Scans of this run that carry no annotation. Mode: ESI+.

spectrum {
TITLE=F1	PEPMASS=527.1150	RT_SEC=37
m/z height
130.0372 18
152.0234 521
153.0264 32
155.0691 13
236.0468 304
237.0491 42
238.0508 15
270.0324 1000
271.0356 147
272.0318 29
279.1357 13
280.0728 317
281.0746 50
281.1067 16
282.0626 14
282.1018 12
283.1114 11
}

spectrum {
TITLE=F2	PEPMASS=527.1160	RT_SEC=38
m/z height
130.0872 21
141.0553 26
152.0236 589
155.0683 29
159.0672 33
236.0473 385
237.0491 71
270.0318 1000
271.0362 112
272.0252 42
276.1375 25
280.0735 288
281.0789 60
}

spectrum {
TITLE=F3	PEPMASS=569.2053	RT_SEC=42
m/z height
236.0430 39
303.0714 31
375.1295 31
389.1380 68
425.1545 38
509.1867 51
551.2006 74
569.2025 1000
}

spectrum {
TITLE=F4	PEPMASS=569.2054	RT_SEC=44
m/z height
321.0926 55
361.0815 37
375.1234 48
389.1411 117
551.1979 72
569.2066 1000
}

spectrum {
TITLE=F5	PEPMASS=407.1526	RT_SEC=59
m/z height
134.0624 40
136.0782 52
150.0588 69
151.0405 119
175.0340 40
178.0556 61
179.0349 312
196.0609 45
238.0730 64
280.0795 39
347.1329 98
389.1436 154
390.1365 57
407.1536 1000
}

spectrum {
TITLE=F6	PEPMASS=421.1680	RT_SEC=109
m/z height
361.1484 106
362.1465 39
403.1550 127
404.1620 28
421.1688 1000
}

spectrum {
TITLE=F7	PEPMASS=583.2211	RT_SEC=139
m/z height
142.0830 39
268.9810 34
389.1440 62
403.1553 56
463.1733 38
490.2272 38
566.2109 41
583.2209 1000
}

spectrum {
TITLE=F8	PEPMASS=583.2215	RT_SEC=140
m/z height
389.1421 120
403.1605 55
558.0109 34
565.2136 59
583.2216 1000
}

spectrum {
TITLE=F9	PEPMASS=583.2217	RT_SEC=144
m/z height
164.1082 42
229.0672 64
389.1457 55
403.1607 50
523.2074 51
558.0182 46
565.2059 100
583.2223 1000
}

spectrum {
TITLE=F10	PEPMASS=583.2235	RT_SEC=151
m/z height
389.1454 132
420.9945 51
565.2114 120
566.2125 54
581.2462 51
583.2207 1000
}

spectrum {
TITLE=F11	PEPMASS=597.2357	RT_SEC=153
m/z height
309.1678 50
403.1572 116
404.1597 25
447.2361 20
537.2144 29
579.2308 79
597.2371 1000
}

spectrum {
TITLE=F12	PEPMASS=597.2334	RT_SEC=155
m/z height
128.0696 9
197.1039 9
213.0712 12
403.1555 55
404.1590 16
408.1514 11
417.1727 40
421.1732 11
537.2153 17
579.2264 10
580.2446 11
597.2359 1000
}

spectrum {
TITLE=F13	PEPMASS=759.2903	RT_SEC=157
m/z height
116.0712 19
140.0683 45
143.0714 19
155.0710 36
167.0718 18
243.1291 19
271.1254 32
289.1404 58
306.1042 20
389.1430 19
469.1690 18
485.1412 18
579.2263 30
597.2326 25
741.2849 34
742.3102 19
759.2905 1000
}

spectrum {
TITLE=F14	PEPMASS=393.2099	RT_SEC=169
m/z height
84.0789 82
112.0783 59
124.0908 60
126.0903 69
155.0726 142
166.0871 93
185.0120 56
201.1227 65
210.0647 78
215.0221 59
229.0378 98
247.0516 146
249.1198 61
257.0363 67
259.1407 61
277.1204 59
289.0574 65
393.2093 1000
}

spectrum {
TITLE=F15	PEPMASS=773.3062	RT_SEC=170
m/z height
155.0679 10
157.0780 9
389.1431 8
403.1552 16
593.2414 23
594.2369 10
695.2232 8
714.3115 8
755.2858 18
773.3044 1000
}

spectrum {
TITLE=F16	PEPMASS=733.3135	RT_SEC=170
m/z height
99.0438 125
100.0481 40
125.0596 58
141.0535 445
155.0710 1000
156.0730 139
159.0660 182
160.0664 60
173.0789 195
177.0751 58
191.0928 234
387.0745 38
388.1310 39
520.1914 38
731.2345 43
}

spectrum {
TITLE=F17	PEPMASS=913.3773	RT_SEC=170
m/z height
99.0438 65
109.0284 40
111.0427 40
127.0363 84
141.0557 235
142.0601 44
145.0465 32
155.0715 1000
156.0729 77
159.0664 430
173.0817 409
174.0846 56
177.0759 246
191.0910 466
192.0962 38
205.1067 85
367.1581 68
}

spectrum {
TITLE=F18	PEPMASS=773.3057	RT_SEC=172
m/z height
155.0698 15
173.0826 9
248.0516 11
389.1402 8
393.1366 9
403.1575 9
407.1546 9
417.1749 10
579.2272 35
593.2382 9
755.2951 26
756.3100 8
773.3059 1000
}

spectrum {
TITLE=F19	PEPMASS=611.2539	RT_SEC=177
m/z height
116.0685 18
217.0674 13
249.1242 13
285.1263 14
417.1758 24
418.1877 19
431.2023 14
551.2288 27
552.2308 37
593.2379 69
594.2468 16
595.2408 15
609.2690 12
611.2507 1000
}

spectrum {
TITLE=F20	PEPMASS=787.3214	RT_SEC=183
m/z height
130.0443 10
155.0683 12
159.0667 10
403.1550 23
407.1566 8
593.2423 31
594.2468 16
611.2595 19
672.1886 10
694.8761 9
769.3176 13
785.3060 12
787.3201 1000
}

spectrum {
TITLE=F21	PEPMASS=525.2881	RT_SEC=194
m/z height
83.0859 29
99.0429 29
120.0814 56
138.0920 60
155.0698 33
180.1010 48
217.1086 39
219.1119 39
255.1094 40
343.0821 42
381.1058 30
389.0800 101
403.0970 58
405.1617 35
483.1572 46
511.1531 75
523.2908 87
525.2891 1000
}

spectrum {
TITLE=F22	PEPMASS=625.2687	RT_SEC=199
m/z height
130.0422 14
289.9422 12
329.9586 11
331.9550 15
351.9598 14
393.9705 34
413.9748 13
415.9736 18
455.9873 25
457.9829 13
475.9938 34
477.9915 53
540.0066 133
541.0060 20
558.0156 39
622.0276 1000
623.0314 250
625.2661 262
}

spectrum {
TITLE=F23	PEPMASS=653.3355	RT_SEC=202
m/z height
81.0359 31
86.0959 20
116.0735 24
126.0917 25
155.0728 36
159.0705 23
164.0712 52
180.1020 52
182.0812 29
183.0863 33
347.1814 59
507.1927 20
653.3357 1000
}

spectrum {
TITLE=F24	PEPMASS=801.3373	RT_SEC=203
m/z height
155.0720 20
407.1505 8
417.1737 20
418.1807 5
607.2601 36
608.2584 10
741.3212 7
783.3282 25
784.3311 7
801.3362 1000
}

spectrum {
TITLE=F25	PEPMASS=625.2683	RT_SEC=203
m/z height
289.9460 12
331.9522 19
393.9710 37
413.9786 25
415.9725 19
455.9913 22
457.9850 13
475.9958 38
477.9893 58
478.9977 12
540.0071 126
541.0142 27
558.0156 40
559.0154 10
607.2595 11
622.0292 1000
623.0317 302
625.2681 125
}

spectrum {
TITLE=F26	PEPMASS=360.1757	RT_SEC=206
m/z height
84.0814 421
126.0919 388
180.1026 1000
204.0630 498
233.0734 330
360.1775 981
}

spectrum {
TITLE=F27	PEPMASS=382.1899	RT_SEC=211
m/z height
120.0811 235
155.0714 228
180.1043 387
305.1563 208
380.2418 243
382.1906 1000
}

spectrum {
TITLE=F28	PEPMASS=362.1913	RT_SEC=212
m/z height
133.0852 445
159.1177 225
180.1021 263
185.0706 480
206.1232 306
362.1904 1000
}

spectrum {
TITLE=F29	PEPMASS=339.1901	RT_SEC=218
m/z height
112.1147 22
126.0940 36
136.0764 389
137.0786 47
164.0707 1000
165.0753 94
182.0811 133
323.1224 28
}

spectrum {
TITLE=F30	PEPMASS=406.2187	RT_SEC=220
m/z height
108.0805 118
124.0386 122
133.0845 86
144.0761 82
146.0942 83
156.0104 157
156.0787 91
164.1097 88
168.1000 136
172.0082 321
177.1092 99
180.1025 98
208.1321 92
218.1505 96
348.0862 84
403.7113 158
404.1853 90
406.2201 1000
}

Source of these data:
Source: Homo sapiens
MS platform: maXis
Preparation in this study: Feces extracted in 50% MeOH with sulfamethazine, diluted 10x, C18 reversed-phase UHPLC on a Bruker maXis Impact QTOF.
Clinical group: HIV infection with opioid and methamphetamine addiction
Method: C18 RP-UHPLC, Bruker maXis Impact
Material: feces
Treatment: no buffer
Extract: 50% methanol
Dataset: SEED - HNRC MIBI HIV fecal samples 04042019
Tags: CMI, SEED, HIV, fecal, Human
